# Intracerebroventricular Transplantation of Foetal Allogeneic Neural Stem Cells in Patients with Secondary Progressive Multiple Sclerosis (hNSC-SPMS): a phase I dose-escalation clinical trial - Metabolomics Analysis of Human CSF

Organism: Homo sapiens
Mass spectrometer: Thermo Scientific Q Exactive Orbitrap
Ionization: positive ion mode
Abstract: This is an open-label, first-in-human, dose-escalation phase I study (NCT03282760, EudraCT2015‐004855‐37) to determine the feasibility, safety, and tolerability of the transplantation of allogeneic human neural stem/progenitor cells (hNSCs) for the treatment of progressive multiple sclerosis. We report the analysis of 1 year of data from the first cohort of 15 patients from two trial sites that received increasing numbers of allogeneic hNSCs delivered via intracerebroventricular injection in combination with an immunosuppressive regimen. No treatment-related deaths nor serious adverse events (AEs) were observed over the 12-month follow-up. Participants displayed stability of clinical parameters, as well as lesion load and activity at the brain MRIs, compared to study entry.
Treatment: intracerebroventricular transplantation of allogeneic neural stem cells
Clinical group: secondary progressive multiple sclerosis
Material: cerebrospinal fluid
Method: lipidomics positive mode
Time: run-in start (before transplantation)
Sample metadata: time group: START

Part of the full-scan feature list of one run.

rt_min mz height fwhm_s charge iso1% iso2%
3.58 740.676 3.1e4 5 - - -
3.58 453.225 2.3e4 39 - - -
3.58 156.138 1.3e4 43 - - -
3.60 423.214 8.8e4 91 - - -
3.60 442.229 5.0e4 66 - - -
3.60 804.711 4.6e4 13 1 63 38
3.60 674.630 4.1e4 16 1 49 -
3.60 699.651 2.2e4 18 - - -
3.60 351.002 2.2e4 51 - - -
3.60 156.042 1.9e4 17 - - -
3.60 238.105 1.6e4 25 - - -
3.60 260.928 1.6e4 22 - - -
3.60 297.243 1.5e4 18 - - -
3.62 768.708 5.0e4 7 - - -
3.62 382.171 3.5e4 93 - - -
3.62 241.216 1.5e4 23 - - -
3.64 769.674 1.3e5 16 1 61 20
3.64 782.723 4.4e4 7 - - -
3.64 964.739 3.2e4 5 - - -
3.64 579.535 1.6e4 26 - - -
3.66 796.739 7.1e4 7 1 50 -
3.66 810.755 5.7e4 7 1 63 -
3.66 822.755 3.9e4 10 1 47 -
3.66 848.770 2.5e4 12 - - -
3.66 256.046 1.2e4 17 - - -
3.68 824.770 9.0e4 7 1 52 -
3.68 850.785 3.8e4 8 1 53 -
3.68 902.816 3.7e4 10 - - -
3.68 218.943 3.0e4 51 - - -
3.68 559.494 2.4e4 69 - - -
3.68 258.270 1.5e4 42 - - -
3.68 551.504 1.5e4 16 - - -
3.68 633.192 1.4e4 23 - - -
3.68 493.409 1.3e4 5 - - -
3.71 441.225 1.7e5 103 - - -
3.71 381.167 1.5e5 96 - - -
3.71 489.225 9.5e4 100 1 34 -
3.71 838.786 3.6e4 5 - - -
3.71 876.801 3.2e4 8 - - -
3.71 311.314 1.8e4 51 - - -
3.71 614.572 1.0e4 12 - - -
3.73 483.272 7.7e4 76 - - -
3.73 968.770 5.1e4 7 1 67 -
3.73 852.801 4.7e4 7 - - -
3.73 473.290 2.3e4 76 - - -
3.73 794.447 1.9e4 38 - - -
3.73 762.458 1.8e4 38 - - -
3.73 878.815 1.7e4 8 - - -
3.73 168.037 1.4e4 34 - - -
3.73 433.332 1.3e4 39 - - -
3.75 880.832 2.8e4 9 - - -
3.75 644.933 1.7e4 42 - - -
3.75 768.411 1.5e4 63 - - -
3.75 322.319 1.2e4 22 - - -
3.75 155.118 1.2e4 16 - - -
3.77 202.969 5.4e4 55 - - -
3.77 136.940 2.2e4 52 - - -
3.77 288.253 1.5e4 72 - - -
3.77 212.165 9.9e3 12 - - -
3.79 486.276 4.7e4 83 - - -
3.79 526.281 2.5e4 77 - - -
3.79 297.290 1.1e4 9 - - -
3.79 649.124 1.0e4 13 - - -
3.81 285.298 1.2e5 86 - - -
3.81 937.862 9.0e4 17 1 82 37
3.81 972.899 7.1e4 16 1 73 38
3.81 527.320 6.7e4 83 - - -
3.81 493.259 2.6e4 82 - - -
3.81 480.927 2.3e4 89 - - -
3.81 1116.996 2.0e4 13 1 95 -
3.81 575.106 1.9e4 39 - - -
3.81 721.414 1.6e4 65 - - -
3.81 498.249 1.4e4 33 - - -
3.81 146.118 1.2e4 25 - - -
3.81 420.319 1.0e4 9 - - -
3.84 161.096 2.9e4 106 - - -
3.84 449.274 2.3e4 72 - - -
3.84 367.377 1.5e4 43 - - -
3.84 174.149 1.3e4 14 - - -
3.88 1132.014 1.2e4 10 - - -
3.88 1082.961 1.1e4 8 - - -
3.90 449.149 1.4e4 39 - - -
3.92 227.083 2.2e4 76 - - -
3.92 764.179 1.4e4 21 - - -
3.92 160.133 1.1e4 13 - - -
3.94 341.175 7.4e4 89 - - -
3.94 170.173 2.5e4 87 - - -
3.94 202.180 2.0e4 38 - - -
3.94 239.225 1.6e4 16 - - -
3.94 421.250 1.6e4 40 - - -
3.94 344.353 1.4e4 26 - - -
3.94 329.175 1.3e4 17 - - -
3.94 379.202 1.2e4 25 - - -
3.94 502.374 1.1e4 5 - - -
3.94 540.447 1.1e4 9 - - -
3.94 140.986 9.9e3 5 - - -
3.99 378.218 6.0e4 81 - - -
3.99 467.244 2.6e4 73 - - -
3.99 1286.187 1.4e4 13 - - -
3.99 248.051 1.4e4 21 - - -
3.99 604.327 1.2e4 8 - - -
4.01 379.131 1.9e4 39 - - -
4.01 470.254 1.4e4 21 - - -
4.03 430.244 1.4e4 27 - - -
4.05 432.247 2.4e4 73 - - -
4.05 252.131 1.1e4 8 - - -
4.05 744.260 1.0e4 10 - - -
4.07 412.189 4.6e4 60 - - -
4.07 316.321 3.1e4 57 - - -
4.10 396.175 1.4e4 34 - - -
4.14 523.188 1.2e4 29 - - -
4.16 519.236 1.1e4 16 - - -
4.16 223.096 1.1e4 12 - - -
4.16 220.140 1.0e4 5 - - -
4.18 546.401 1.2e4 16 - - -
4.18 372.319 1.1e4 5 - - -
4.20 431.243 9.6e4 85 - - -
4.20 556.442 1.4e4 40 - - -
4.20 222.100 1.4e4 35 - - -
4.23 448.270 7.9e4 82 - - -
4.23 660.353 5.9e4 77 - - -
4.23 394.180 3.8e4 83 - - -
4.23 201.072 2.6e4 56 - - -
4.23 136.112 1.1e4 14 - - -
4.25 192.110 5.5e4 90 - - -
4.25 205.004 4.8e4 83 - - -
4.25 160.046 3.8e4 55 - - -
4.25 414.186 1.4e4 35 - - -
4.25 186.149 1.4e4 55 - - -
4.27 198.205 9.4e4 100 - - -
4.27 303.053 1.8e4 29 - - -
4.27 497.154 1.6e4 49 - - -
4.27 454.236 1.5e4 39 - - -
4.29 462.294 3.5e4 89 - - -
4.29 490.317 2.8e4 90 - - -
4.29 399.166 1.8e4 43 - - -
4.31 220.103 7.0e4 53 - - -
4.31 154.142 3.1e4 153 - - -
4.31 420.265 2.4e4 89 - - -
4.31 526.191 1.7e4 27 - - -
4.31 430.244 1.6e4 33 - - -
4.31 379.131 1.6e4 30 - - -
4.31 263.270 1.5e4 8 - - -
4.31 221.135 1.5e4 22 - - -
4.31 343.296 1.4e4 40 - - -
4.31 203.096 1.4e4 22 - - -
4.31 161.041 1.2e4 22 - - -
4.34 570.458 2.0e4 126 - - -
4.34 419.129 1.6e4 48 - - -
4.34 240.103 1.5e4 34 - - -
4.36 198.185 1.7e4 72 - - -
4.36 453.117 1.2e4 23 - - -
4.38 257.168 2.7e4 107 - - -
4.38 669.222 1.9e4 23 - - -
4.38 241.173 1.7e4 53 - - -
4.38 575.106 1.6e4 27 - - -
4.38 501.087 1.6e4 13 - - -
4.38 590.427 1.5e4 44 - - -
4.38 181.170 1.5e4 18 - - -
4.38 205.117 1.4e4 12 - - -
4.38 224.098 1.3e4 16 - - -
4.40 502.236 2.9e4 90 - - -
4.40 493.167 2.0e4 72 - - -
4.40 144.102 1.4e4 31 - - -
4.40 168.037 1.3e4 18 - - -
4.42 203.093 3.2e4 38 - - -
4.42 238.106 2.7e4 47 - - -
4.42 193.007 2.3e4 30 - - -
4.42 479.285 1.7e4 56 - - -
4.42 512.416 1.6e4 81 - - -
4.44 418.223 1.5e5 91 - - -
4.44 397.142 2.2e4 76 - - -
4.44 694.988 1.8e4 36 - - -
4.44 679.014 1.5e4 8 - - -
4.44 475.092 1.4e4 9 - - -
4.44 221.160 1.3e4 22 - - -
4.47 424.364 1.9e4 68 - - -
4.47 211.194 1.5e4 46 - - -
4.47 546.401 1.5e4 20 - - -
4.49 360.208 5.0e4 95 - - -
4.49 243.119 3.2e4 48 - - -
4.49 468.265 2.2e4 73 - - -
4.49 302.305 2.0e4 78 - - -
4.49 244.191 1.5e4 77 - - -
4.49 517.212 1.5e4 9 - - -
4.49 271.227 1.5e4 13 - - -
4.51 290.082 7.2e4 64 - - -
4.51 184.189 6.6e4 90 - - -
4.51 449.149 1.2e4 16 - - -
4.53 262.150 1.6e5 48 - - -
4.53 417.132 3.2e4 44 - - -
4.53 264.148 3.1e4 49 - - -
4.53 413.233 2.8e4 99 - - -
4.53 419.207 1.9e4 66 - - -
4.53 439.188 1.4e4 46 - - -
4.53 594.158 1.3e4 39 - - -
4.53 470.091 1.3e4 29 - - -
4.53 523.097 1.1e4 14 - - -
4.55 642.343 6.2e4 76 - - -
4.55 477.189 6.1e4 63 - - -
